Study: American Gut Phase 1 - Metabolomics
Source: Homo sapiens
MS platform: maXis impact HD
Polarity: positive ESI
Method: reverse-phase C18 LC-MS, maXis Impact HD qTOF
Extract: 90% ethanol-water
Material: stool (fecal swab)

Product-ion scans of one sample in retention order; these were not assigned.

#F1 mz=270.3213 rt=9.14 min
84.960   44, 85.100   100, 156.012   62, 159.118   40, 190.114   44, 223.181   37, 230.140   38, 253.110   92, 254.193   42, 255.153   33

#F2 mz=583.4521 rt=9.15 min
98.981   11, 117.092   19, 175.132   17, 186.122   8, 310.712   8, 313.710   9, 406.210   8, 559.364   9, 563.487   8, 580.538   14, 580.884   9, 581.304   15, 581.446   24, 583.454   100

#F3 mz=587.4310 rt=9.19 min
99.078   77, 117.090   92, 135.078   19, 146.107   59, 166.127   48, 175.132   100, 204.159   46, 233.174   55, 251.187   35, 291.206   22, 349.260   26, 456.010   24, 585.287   19, 585.389   24

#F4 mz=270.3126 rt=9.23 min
148.082   4, 164.153   4, 191.171   4, 197.226   4, 213.104   3, 221.051   4, 227.255   3, 270.313   100

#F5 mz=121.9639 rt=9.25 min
121.064   8, 121.963   100, 122.070   7, 122.094   13

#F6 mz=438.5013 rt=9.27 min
98.983   100, 100.989   4, 116.995   6, 268.172   2, 436.369   2, 438.503   46

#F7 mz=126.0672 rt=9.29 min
84.040   5, 84.080   4, 124.083   12, 126.065   100

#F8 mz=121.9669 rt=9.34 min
121.964   100, 122.059   8, 122.098   14

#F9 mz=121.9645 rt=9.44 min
121.075   12, 121.965   100, 122.068   31, 122.097   22

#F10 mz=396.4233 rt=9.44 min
118.030   60, 133.088   63, 144.134   77, 214.121   80, 277.138   54, 296.165   69, 315.296   86, 320.154   60, 377.114   66, 379.214   63, 379.308   74, 394.206   100

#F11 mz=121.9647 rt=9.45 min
121.084   5, 121.965   100, 122.099   4

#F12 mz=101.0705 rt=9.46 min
100.076   23, 101.070   100

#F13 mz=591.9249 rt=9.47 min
189.107   38, 205.189   51, 214.095   44, 227.200   39, 255.229   100, 310.312   47, 312.306   42, 329.059   43, 588.550   62, 589.347   63, 589.389   66, 589.562   57, 589.880   44, 590.400   47

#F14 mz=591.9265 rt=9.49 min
153.112   40, 201.113   48, 209.085   49, 227.203   66, 273.129   40, 292.200   43, 310.307   58, 311.301   54, 339.299   37, 364.011   37, 377.225   46, 548.445   39, 588.546   100, 589.409   69

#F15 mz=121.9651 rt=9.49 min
121.966   100, 122.058   4, 122.098   11

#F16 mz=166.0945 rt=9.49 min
83.059   3, 97.075   2, 123.078   3, 124.085   44, 125.090   7, 142.973   3, 148.094   5, 166.096   100

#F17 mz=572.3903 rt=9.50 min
87.042   8, 90.975   8, 133.085   10, 219.031   11, 221.137   8, 315.209   8, 316.219   10, 358.049   8, 569.312   13, 569.492   8, 570.316   15, 570.408   13, 570.468   14, 572.389   100

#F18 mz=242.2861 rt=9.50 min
85.100   2, 123.103   3, 136.994   2, 213.970   2, 226.003   2, 233.102   3, 240.233   2, 242.283   100

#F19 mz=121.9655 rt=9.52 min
121.069   5, 121.966   100, 122.058   6, 122.095   9

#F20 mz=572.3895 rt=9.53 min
85.103   7, 227.201   13, 285.296   8, 320.860   7, 455.399   7, 552.530   9, 552.567   7, 569.473   8, 569.568   8, 569.845   7, 570.313   13, 570.422   15, 570.535   18, 572.390   100

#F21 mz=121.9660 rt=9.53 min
80.937   5, 121.965   100

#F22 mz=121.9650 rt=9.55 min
121.072   3, 121.966   100, 122.071   11, 122.094   10

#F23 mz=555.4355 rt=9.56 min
115.051   10, 124.083   10, 143.073   9, 145.090   18, 186.121   9, 206.138   16, 227.199   13, 342.211   10, 355.189   10, 367.241   12, 552.808   12, 553.346   12, 553.844   15, 555.440   100

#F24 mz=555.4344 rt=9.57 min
81.069   4, 87.043   7, 99.084   4, 207.146   6, 215.179   4, 253.262   4, 290.183   4, 295.346   5, 319.146   4, 553.261   9, 553.343   12, 553.391   4, 553.854   7, 555.437   100

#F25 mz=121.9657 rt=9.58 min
80.051   5, 98.950   3, 121.965   100

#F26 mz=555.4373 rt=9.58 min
87.044   9, 124.087   6, 144.077   7, 206.138   6, 225.046   7, 226.867   6, 239.240   6, 458.307   6, 516.044   6, 553.277   7, 553.356   17, 553.814   11, 553.855   12, 555.433   100

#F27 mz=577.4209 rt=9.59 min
81.029   18, 87.042   13, 141.127   15, 206.139   15, 305.294   11, 313.300   12, 493.279   10, 520.455   11, 557.488   10, 561.018   11, 574.357   11, 575.403   100, 575.490   24, 577.423   29

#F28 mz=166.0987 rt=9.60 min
84.044   6, 98.070   3, 124.085   100, 125.074   5, 148.087   5, 149.067   3, 149.079   5, 150.062   2, 151.006   3, 166.097   100

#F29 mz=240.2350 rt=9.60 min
111.091   100, 198.219   76, 223.094   63, 224.087   50

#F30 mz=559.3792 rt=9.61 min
87.042   15, 101.061   9, 124.089   16, 154.201   11, 161.096   10, 165.089   10, 185.123   9, 315.375   9, 454.509   11, 458.351   9, 471.239   9, 556.480   10, 557.440   13, 559.378   100

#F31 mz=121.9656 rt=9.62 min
121.064   4, 121.965   100, 122.099   10

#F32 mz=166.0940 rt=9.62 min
84.044   5, 124.087   93, 124.143   4, 125.071   3, 126.063   5, 137.070   3, 147.082   5, 148.080   3, 166.096   100

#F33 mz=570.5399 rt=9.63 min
125.095   10, 165.125   10, 230.081   12, 254.289   11, 266.277   13, 284.297   10, 302.299   11, 516.517   15, 534.526   19, 552.542   35, 553.537   18, 567.293   9, 568.316   9, 570.546   100

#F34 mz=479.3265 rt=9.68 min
98.984   27, 124.920   5, 201.012   5, 267.168   5, 302.952   6, 311.133   10, 311.286   5, 312.131   4, 329.156   6, 435.262   5, 435.366   6, 436.374   6, 477.306   5, 479.324   100

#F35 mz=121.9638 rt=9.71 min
95.060   3, 121.965   100

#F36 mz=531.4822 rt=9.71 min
100.072   9, 179.115   11, 209.923   8, 226.945   10, 284.327   10, 296.325   8, 364.340   8, 475.291   8, 495.447   9, 527.554   10, 529.316   9, 529.376   19, 529.420   11, 531.485   100

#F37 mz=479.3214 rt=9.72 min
81.926   6, 98.984   16, 105.014   5, 117.068   5, 124.935   5, 133.087   6, 140.973   6, 142.947   11, 311.137   8, 359.210   5, 364.778   7, 423.377   5, 436.372   5, 479.324   100

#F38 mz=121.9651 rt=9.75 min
80.942   2, 82.052   3, 83.051   3, 103.954   4, 121.965   100

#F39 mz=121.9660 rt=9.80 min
82.063   2, 95.063   3, 103.955   2, 121.964   100

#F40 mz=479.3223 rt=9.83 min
98.983   25, 124.938   13, 158.958   5, 165.047   4, 215.174   5, 312.127   5, 411.309   5, 431.343   8, 432.114   4, 434.466   5, 435.288   5, 442.970   5, 477.735   4, 479.322   100

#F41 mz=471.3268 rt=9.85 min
89.056   18, 209.044   7, 267.837   7, 332.970   6, 354.188   7, 369.230   8, 398.386   7, 408.237   7, 451.358   7, 468.310   9, 468.546   15, 469.187   6, 469.413   18, 471.331   100

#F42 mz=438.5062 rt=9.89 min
98.984   21, 116.993   6, 215.260   2, 239.147   2, 261.199   2, 317.205   2, 373.113   2, 379.221   2, 435.496   2, 436.507   3, 438.501   100

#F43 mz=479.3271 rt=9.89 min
85.102   5, 97.065   3, 98.985   12, 151.069   3, 182.969   3, 233.027   3, 241.109   4, 241.895   4, 268.972   5, 311.145   6, 421.168   3, 436.344   3, 476.203   3, 479.322   100

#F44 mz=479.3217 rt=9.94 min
98.982   4, 124.937   10, 142.944   5, 222.181   4, 311.132   11, 312.131   5, 345.976   5, 350.937   4, 361.150   4, 413.901   5, 419.241   5, 476.277   5, 477.298   4, 479.319   100

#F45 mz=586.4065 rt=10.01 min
96.934   7, 168.030   8, 185.079   7, 226.958   8, 264.101   10, 457.168   7, 498.898   7, 520.267   7, 539.139   8, 583.295   10, 583.408   19, 584.380   19, 584.422   9, 586.403   100

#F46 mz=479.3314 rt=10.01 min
98.983   20, 227.958   5, 309.901   4, 311.135   6, 311.782   5, 314.254   4, 409.189   4, 411.063   4, 419.159   4, 421.173   4, 421.234   5, 436.980   4, 477.314   10, 479.327   100

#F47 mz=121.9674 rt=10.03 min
77.515   2, 121.965   100

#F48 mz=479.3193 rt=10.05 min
89.058   3, 98.985   7, 124.941   2, 251.019   3, 282.310   3, 295.237   3, 311.130   4, 344.218   2, 432.367   2, 458.691   3, 462.502   2, 476.248   2, 477.299   3, 479.323   100

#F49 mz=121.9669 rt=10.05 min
105.069   3, 108.940   2, 121.965   100

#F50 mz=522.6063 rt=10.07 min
155.973   23, 226.947   19, 247.061   21, 248.067   25, 286.288   20, 404.972   21, 479.004   21, 479.326   100, 482.964   20, 503.301   19, 519.572   36, 520.143   21, 520.590   55, 520.640   23

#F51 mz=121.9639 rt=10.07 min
80.938   4, 90.936   3, 114.128   1, 121.965   100

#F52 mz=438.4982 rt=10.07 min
95.087   5, 98.983   20, 116.991   5, 147.010   3, 176.035   3, 233.026   6, 258.005   3, 267.173   3, 301.006   3, 325.061   3, 372.401   5, 383.319   3, 436.506   4, 438.501   100

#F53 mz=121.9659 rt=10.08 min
98.950   3, 121.965   100

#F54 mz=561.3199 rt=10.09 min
127.149   8, 273.111   8, 285.130   7, 385.237   7, 479.342   7, 503.342   7, 514.879   11, 515.317   11, 517.389   7, 536.339   7, 558.473   13, 559.385   100, 559.469   19, 559.517   22

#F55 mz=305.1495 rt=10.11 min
90.979   29, 91.052   100, 168.037   60, 170.031   23, 190.019   28, 212.234   59, 221.201   31, 303.107   18, 303.145   24

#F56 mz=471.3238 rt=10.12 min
115.051   6, 187.021   5, 233.026   10, 234.964   5, 235.095   4, 258.988   5, 308.970   4, 337.208   6, 351.170   8, 355.028   5, 376.400   9, 468.550   24, 469.331   9, 471.328   100

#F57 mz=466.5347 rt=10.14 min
87.973   3, 93.068   4, 201.028   5, 242.287   5, 261.036   3, 313.052   3, 377.225   3, 384.352   4, 385.232   3, 404.000   4, 463.153   3, 464.317   5, 464.493   10, 466.534   100

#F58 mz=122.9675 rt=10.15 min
83.058   82, 98.950   29, 100.944   18, 105.066   31, 107.059   18, 121.003   44, 122.968   100

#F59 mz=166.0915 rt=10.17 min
97.078   4, 123.087   6, 124.086   98, 125.070   3, 125.089   7, 125.104   8, 137.059   7, 148.085   8, 149.114   10, 166.095   100

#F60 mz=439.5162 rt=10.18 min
87.045   27, 100.990   19, 101.069   20, 145.087   33, 239.152   17, 253.035   19, 295.098   21, 303.117   17, 321.082   22, 325.975   17, 368.931   17, 437.188   90, 437.247   100, 437.389   17

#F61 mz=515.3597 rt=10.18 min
151.070   9, 211.046   9, 325.794   6, 330.180   6, 369.974   6, 404.049   6, 470.321   6, 471.283   6, 473.016   6, 512.510   8, 512.620   10, 513.335   9, 513.420   10, 515.353   100

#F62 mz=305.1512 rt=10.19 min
87.975   41, 90.977   45, 91.048   63, 94.063   55, 113.057   100, 123.027   71, 145.101   41, 168.042   53, 190.022   88, 212.230   57, 236.998   47, 259.024   92, 303.106   53, 303.170   57

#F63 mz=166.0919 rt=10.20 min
80.948   5, 83.060   12, 84.045   5, 124.087   100, 125.082   14, 148.086   14

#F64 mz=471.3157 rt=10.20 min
81.070   93, 263.251   76, 345.236   45, 353.150   50, 387.251   60, 409.188   64, 426.029   60, 437.161   50, 468.233   98, 468.359   83, 468.421   100, 468.531   48, 469.194   52, 469.339   90

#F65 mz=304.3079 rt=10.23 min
244.144   33, 258.001   54, 264.986   50, 280.915   29, 304.304   100

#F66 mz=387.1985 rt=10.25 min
190.008   6, 216.923   6, 251.081   6, 341.190   10, 371.156   5, 385.254   39, 385.289   16, 387.197   100

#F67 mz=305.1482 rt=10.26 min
91.056   100, 158.965   33, 170.025   60, 190.013   77, 213.149   40, 268.215   57, 287.140   55, 303.293   40

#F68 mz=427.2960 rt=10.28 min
101.060   61, 189.076   63, 206.896   46, 240.221   93, 257.265   46, 260.999   98, 265.262   95, 306.047   41, 306.278   44, 357.203   83, 381.275   100, 409.052   44, 415.258   56, 425.194   44

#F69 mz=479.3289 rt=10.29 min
98.977   100, 158.966   73, 200.198   67, 228.274   82, 240.226   76, 282.286   70, 284.966   67, 311.128   76, 361.242   88, 408.986   73, 422.274   61, 436.970   67, 476.870   64, 477.509   64

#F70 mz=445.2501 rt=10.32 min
92.972   15, 101.067   20, 174.128   20, 255.005   18, 283.165   15, 296.234   15, 341.198   19, 399.230   13, 406.917   19, 443.202   17, 443.270   45, 443.298   81, 443.335   100, 443.382   17

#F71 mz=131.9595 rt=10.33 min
121.966   100, 122.969   12

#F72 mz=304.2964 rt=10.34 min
87.975   35, 119.008   39, 147.012   37, 161.021   47, 168.038   100, 212.241   34, 236.976   58, 284.294   48, 302.300   31

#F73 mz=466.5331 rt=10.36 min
90.975   53, 141.162   63, 149.098   75, 161.097   95, 191.180   47, 207.034   58, 226.951   65, 233.024   55, 244.019   45, 271.258   58, 283.268   100, 398.245   73, 427.198   43, 436.975   53

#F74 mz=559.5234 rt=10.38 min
126.066   8, 170.031   9, 203.124   8, 359.650   15, 374.099   8, 393.105   11, 427.002   11, 457.283   9, 515.319   9, 539.471   10, 556.373   10, 556.427   10, 557.389   8, 559.516   100

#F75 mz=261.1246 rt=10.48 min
111.078   71, 125.033   79, 162.130   40, 175.035   48, 188.083   88, 198.998   100, 259.079   71

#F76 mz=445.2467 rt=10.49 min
184.208   20, 186.011   18, 225.081   25, 276.024   20, 299.273   22, 316.952   26, 399.230   68, 400.239   18, 400.305   20, 417.233   21, 442.991   29, 443.253   21, 443.299   100, 443.344   57

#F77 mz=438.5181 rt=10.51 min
87.046   40, 90.976   35, 98.985   100, 173.020   37, 177.161   34, 190.010   34, 272.965   32, 290.961   37, 301.005   59, 349.028   32, 354.978   62, 373.012   53, 422.366   44, 423.298   41
